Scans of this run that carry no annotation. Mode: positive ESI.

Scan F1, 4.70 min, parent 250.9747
> 50 %: 115.9589
15–50 %: 131.9690, 133.9695, 145.0013, 176.9284, 191.0759, 207.0167, 213.0232, 227.9625, 232.1250, 245.9498
≤ 15 %: 188.9763, 248.7697

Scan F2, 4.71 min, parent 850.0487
> 50 %: 808.0015, 850.0488
15–50 %: 523.9401, 563.9781, 675.9736, 809.0233
≤ 15 %: 227.9240, 229.9207, 248.9205, 279.1476, 343.9991, 383.1194, 433.9685, 441.9901, 452.9761, 464.0731, 501.1795, 583.9991, 584.0356, 638.3781, 694.4209, 710.0846, 771.1655, 787.0275, 794.8098, 804.8886, 815.0035, 835.5648

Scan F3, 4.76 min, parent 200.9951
> 50 %: 159.9691
15–50 %: 156.1029, 158.9496, 160.0148, 176.9804, 177.9822, 198.9790
≤ 15 %: 114.9522, 115.9776, 119.9849, 128.9468, 130.9691, 160.9662, 174.9985, 178.9614, 198.9032

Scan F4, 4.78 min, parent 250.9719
> 50 %: 115.9610, 227.9645
15–50 %: 151.9381, 151.9905, 155.0122, 169.9157, 188.9048, 191.0597, 204.1210, 228.9575, 241.1352, 245.9798, 249.1828
≤ 15 %: 165.9503, 206.9106, 226.9378

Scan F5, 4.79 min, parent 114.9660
> 50 %: 90.9452, 95.0470, 114.9664

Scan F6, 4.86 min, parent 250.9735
> 50 %: 115.9599, 133.9694, 209.9386, 227.9544
15–50 %: 98.9876, 147.9845, 211.9656, 225.2157, 230.0399, 245.9798
≤ 15 %: 168.9203, 224.8246

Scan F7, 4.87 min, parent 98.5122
> 50 %: 77.9988, 87.0061
15–50 %: 86.0055, 90.0083
≤ 15 %: 78.0349, 82.9959

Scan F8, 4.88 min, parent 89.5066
> 50 %: 87.0040
15–50 %: 77.9962, 82.9931, 86.0066

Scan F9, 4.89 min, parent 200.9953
> 50 %: 115.9747, 128.9489, 159.9663, 177.9800
15–50 %: 84.9373, 112.9592, 116.9819, 132.9649, 135.9458, 142.9357, 158.9462, 158.9649, 160.0714, 176.9546, 176.9831, 182.0423, 183.1018, 197.9706
≤ 15 %: 113.0565

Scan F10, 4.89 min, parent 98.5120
> 50 %: 87.0040
15–50 %: 77.9978, 82.9956, 83.9904, 88.0042, 90.0048, 90.9482, 96.0066
≤ 15 %: 87.0728, 89.9214, 91.1285

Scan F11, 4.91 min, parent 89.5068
> 50 %: 87.0042
≤ 15 %: 78.0005, 78.0220, 81.9279, 86.0038

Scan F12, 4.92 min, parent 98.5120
> 50 %: 77.9980, 82.9994, 87.0064
15–50 %: 90.0076

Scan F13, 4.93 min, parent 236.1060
> 50 %: 225.1005
15–50 %: 126.0480, 213.9349, 216.0977, 234.0986, 236.1061
≤ 15 %: 113.0684, 155.9760, 163.0257, 173.2108, 187.9897, 193.9785, 219.0077, 225.0026, 225.0730, 227.2531, 228.1196

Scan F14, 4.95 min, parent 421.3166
> 50 %: 376.2567
15–50 %: 377.2639, 421.3162
≤ 15 %: 209.1289, 275.1755, 292.2024, 293.1819, 302.1891, 378.2663

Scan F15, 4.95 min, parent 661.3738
> 50 %: 177.0881, 207.0984, 283.1504, 315.1767
≤ 15 %: 163.0733, 178.0891, 208.0992, 239.1247, 253.1392, 284.1548, 301.1641, 316.1808, 629.3512

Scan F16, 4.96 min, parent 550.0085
> 50 %: 526.9941
15–50 %: 115.9589, 508.9806, 527.4968
≤ 15 %: 116.9959, 133.9720, 177.0885, 207.0674, 224.0683, 228.9103, 229.9216, 237.0526, 321.9262, 330.9611, 414.9714, 466.1030, 470.9844, 502.0340, 520.0165, 525.9926, 526.5163, 527.5476, 527.9901, 528.9941, 529.5023, 538.5052, 538.9847, 539.9960

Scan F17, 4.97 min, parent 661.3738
> 50 %: 283.1504, 315.1778
15–50 %: 177.0871, 207.0987
≤ 15 %: 208.1017, 239.1199, 253.1407, 284.1511, 301.1594, 316.1795, 629.3487

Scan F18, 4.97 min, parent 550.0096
> 50 %: 526.9949, 538.4924
15–50 %: 115.9602, 527.4877, 536.9959
≤ 15 %: 131.9816, 133.0777, 133.9689, 204.9943, 216.9551, 249.9291, 288.0032, 296.0370, 321.9293, 342.9308, 453.9543, 462.9794, 470.9774, 488.2779, 508.9712, 511.0000, 516.3104, 517.9859, 527.9896, 530.5844, 538.9993, 545.9659, 550.0134

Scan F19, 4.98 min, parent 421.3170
> 50 %: 376.2550, 421.3145
15–50 %: 136.1190, 156.9858, 173.0587, 177.0869, 181.0896, 201.8685, 239.9852, 267.1050, 277.9795, 288.1521, 296.7465, 328.7589, 337.1738, 339.1963, 341.0240, 345.0824, 353.1711, 357.2076, 363.8953, 374.9227, 375.2214, 377.2489, 380.2248, 405.0954, 412.7869, 413.8099

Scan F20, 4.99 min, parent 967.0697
> 50 %: 922.0130
15–50 %: 789.9941, 923.0119
≤ 15 %: 228.9571, 239.1301, 291.9373, 454.0066, 543.9841, 545.9584, 565.9716, 622.0302, 677.9816, 790.9974, 846.4415, 861.7713, 924.0200, 964.1113

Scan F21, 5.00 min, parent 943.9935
> 50 %: 943.9858
≤ 15 %: 278.9134, 283.0354, 349.8379, 364.8070, 419.1345, 490.0912, 566.8409, 585.3410, 586.8506, 587.7191, 607.6232, 674.2440, 695.8364, 716.5264, 734.2803, 784.0686, 836.8149, 842.2671, 854.1643, 856.6589, 876.8263, 886.9890, 895.4082, 899.1359, 922.0076, 938.7061, 939.6022

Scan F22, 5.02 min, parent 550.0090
> 50 %: 526.9952
15–50 %: 115.9595, 527.5040
≤ 15 %: 133.9733, 166.0214, 179.0720, 229.9211, 250.9157, 294.7588, 320.8397, 358.9317, 363.0228, 367.1935, 371.1913, 451.9533, 482.9926, 485.9869, 499.9757, 503.9366, 509.4712, 525.9914, 528.0040, 528.5001, 528.5360, 538.4915, 539.0096, 545.9591, 550.0027

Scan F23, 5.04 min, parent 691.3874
> 50 %: 177.0888, 207.0988, 283.1511, 315.1797
15–50 %: 345.1862
≤ 15 %: 97.0991, 163.0715, 178.0926, 195.0953, 208.1007, 209.1015, 239.1254, 253.1334, 283.0617, 284.1518, 301.1489, 302.1602, 313.1600, 346.1957, 359.2199, 471.4402, 551.2675, 621.0260, 628.3746, 629.3536, 642.7766, 659.3646, 660.3496

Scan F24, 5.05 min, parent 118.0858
> 50 %: 118.0846
≤ 15 %: 79.9381, 90.8978, 91.0532, 112.9740

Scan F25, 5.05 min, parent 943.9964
> 50 %: 195.9674, 201.8646, 278.8573, 292.0034, 301.0429, 330.9909, 387.0107, 397.9536, 409.0206, 427.0453, 522.0995, 524.7739, 566.8583, 576.2515, 581.4973, 600.7671, 626.5182, 641.9029, 648.7049, 651.1377, 652.1070, 758.9037, 857.9317, 863.0864, 870.4552, 878.1507, 901.7589, 906.2646

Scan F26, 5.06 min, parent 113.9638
> 50 %: 113.9635
≤ 15 %: 90.9481

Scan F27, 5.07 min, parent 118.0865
> 50 %: 118.0845
15–50 %: 107.0106
≤ 15 %: 108.9636, 113.9636

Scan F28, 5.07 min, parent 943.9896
> 50 %: 943.9852
≤ 15 %: 184.0985, 284.7828, 334.1253, 344.7326, 370.9046, 372.1007, 526.0803, 544.8969, 643.8911, 648.6606, 669.5112, 670.9995, 676.4493, 771.2992, 817.8669, 818.8684, 822.5602, 830.5246, 849.6216, 880.6167, 881.9429, 887.0443, 897.9017, 922.0104, 922.0519, 923.1034, 929.4979

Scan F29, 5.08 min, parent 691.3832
> 50 %: 207.0978, 283.1526
15–50 %: 177.0901, 315.1789, 345.1896, 359.1982
≤ 15 %: 155.0569, 163.0724, 178.0924, 237.1072, 253.1391, 270.1102, 278.9474, 284.1506, 301.1569, 313.1589, 316.1795, 321.9526, 329.1871, 346.1948, 377.2203, 492.8891, 530.7228, 628.3311, 632.0592, 659.3594, 660.3586, 660.3851

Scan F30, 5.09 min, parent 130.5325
> 50 %: 113.9631
15–50 %: 88.9820, 90.0027, 95.9719, 111.9683, 113.0572, 114.9642, 124.9652

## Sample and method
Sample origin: Homo sapiens
Instrument: maXis
Preparation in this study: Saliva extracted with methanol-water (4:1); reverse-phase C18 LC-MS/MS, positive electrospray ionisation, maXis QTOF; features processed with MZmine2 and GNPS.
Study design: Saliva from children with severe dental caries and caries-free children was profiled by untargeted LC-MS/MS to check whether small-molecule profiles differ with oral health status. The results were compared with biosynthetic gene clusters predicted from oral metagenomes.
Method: C18 reverse phase, ESI positive, maXis
Extract: methanol-water (4:1)
Material: saliva
Clinical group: severe dental caries
Dentition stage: Primary
Dataset: Children Saliva
Repository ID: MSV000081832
